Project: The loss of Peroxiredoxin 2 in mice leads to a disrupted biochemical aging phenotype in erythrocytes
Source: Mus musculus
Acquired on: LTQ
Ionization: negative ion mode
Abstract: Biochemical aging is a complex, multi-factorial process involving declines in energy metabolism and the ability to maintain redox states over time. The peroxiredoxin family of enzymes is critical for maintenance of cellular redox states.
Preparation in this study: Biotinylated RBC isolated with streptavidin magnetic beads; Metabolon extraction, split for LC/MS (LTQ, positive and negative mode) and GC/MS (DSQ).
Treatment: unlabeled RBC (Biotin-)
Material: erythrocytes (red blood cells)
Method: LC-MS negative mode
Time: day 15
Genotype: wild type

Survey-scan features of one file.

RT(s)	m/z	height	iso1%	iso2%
98	122.3	1.5e4	-	-
107	435.1	6.6e4	24	9
110	193.1	1.7e4	-	-
112	122.3	1.7e4	-	-
113	435.0	4.2e4	27	7
113	240.0	3.3e4	22	-
114	217.9	1.8e4	20	-
114	172.2	5.5e5	10	1
114	171.3	4.6e4	-	-
114	345.0	1.7e4	26	-
128	625.8	3.5e4	47	13
129	208.2	1.8e6	13	2
129	417.1	2.5e5	31	6
129	207.3	1.8e5	-	-
129	253.9	8.0e4	-	-
129	416.3	7.0e4	-	-
130	106.5	1.8e4	-	-
132	359.1	2.6e4	18	4
140	122.4	2.3e4	-	-
159	123.0	8.2e4	-	-
166	178.1	1.6e4	-	-
171	213.1	6.4e4	-	-
171	274.8	3.8e4	8	-
174	198.1	2.5e6	10	-
174	200.1	7.8e5	8	2
174	396.8	1.4e5	25	-
174	398.8	9.0e4	23	22
174	259.7	5.2e4	18	-
174	243.8	4.3e4	20	-
174	234.0	1.8e4	-	-
174	261.7	1.7e4	11	-
174	259.1	1.7e4	-	-
176	122.4	2.1e4	-	-
185	226.1	1.9e4	-	-
187	122.4	1.9e4	-	-
188	242.0	4.4e5	10	-
188	244.0	4.2e5	10	1
188	488.6	2.2e4	16	-
188	484.7	1.9e4	-	-
188	486.7	3.9e4	23	-
194	122.4	2.1e4	-	-
212	106.5	1.9e4	-	-
219	143.2	4.1e4	-	-
220	106.5	2.7e4	-	-
228	281.2	3.5e4	21	-
236	150.1	1.9e4	-	-
237	242.3	1.6e4	-	-
242	158.3	4.4e6	8	1
242	157.4	7.1e5	-	-
242	204.1	3.4e4	17	-
242	317.0	2.5e4	-	-
242	219.3	1.9e4	-	-
243	156.5	6.8e4	-	-
245	106.5	2.5e4	-	-
245	143.2	9.2e4	17	-
262	512.3	5.7e4	28	9
262	229.0	3.6e4	-	-
267	347.9	2.8e4	22	6
270	145.0	5.8e4	-	-
271	122.4	1.9e4	-	-
273	211.1	2.8e4	24	-
275	157.2	1.2e5	-	-
278	146.1	3.5e4	-	-
279	293.2	1.8e5	19	4
280	243.2	3.3e5	15	3
284	305.1	4.3e4	20	5
288	424.8	7.0e4	7	-
288	362.9	3.7e4	15	-
289	311.2	2.7e4	28	-
291	313.2	3.0e4	23	9
295	190.3	6.6e6	11	1
295	189.5	1.7e6	-	-
295	381.2	2.9e4	30	13
295	380.3	2.1e4	-	-
295	188.6	1.8e5	-	-
295	236.1	5.1e4	19	-
295	106.2	2.3e4	-	-
295	250.9	2.0e4	-	-
295	257.2	2.0e4	21	-
296	187.4	2.1e4	-	-
296	376.4	1.8e4	26	16
297	171.2	6.8e4	-	-
297	297.3	2.5e4	18	-
300	339.3	2.3e4	-	-
300	645.0	2.0e4	46	11
301	474.7	6.5e4	9	-
301	412.9	3.6e4	13	-
302	257.2	2.2e4	-	-
303	211.1	1.8e4	-	-
304	279.2	6.4e4	21	-
304	271.2	5.0e4	19	-
304	340.6	4.1e4	-	-
305	339.2	7.4e4	-	-
306	377.8	3.2e4	26	-
306	316.3	1.7e4	-	-
306	341.2	1.6e4	-	-
307	317.6	3.7e4	-	-
307	277.2	5.6e5	19	-
307	339.8	4.5e4	-	-
307	338.0	4.0e4	-	-
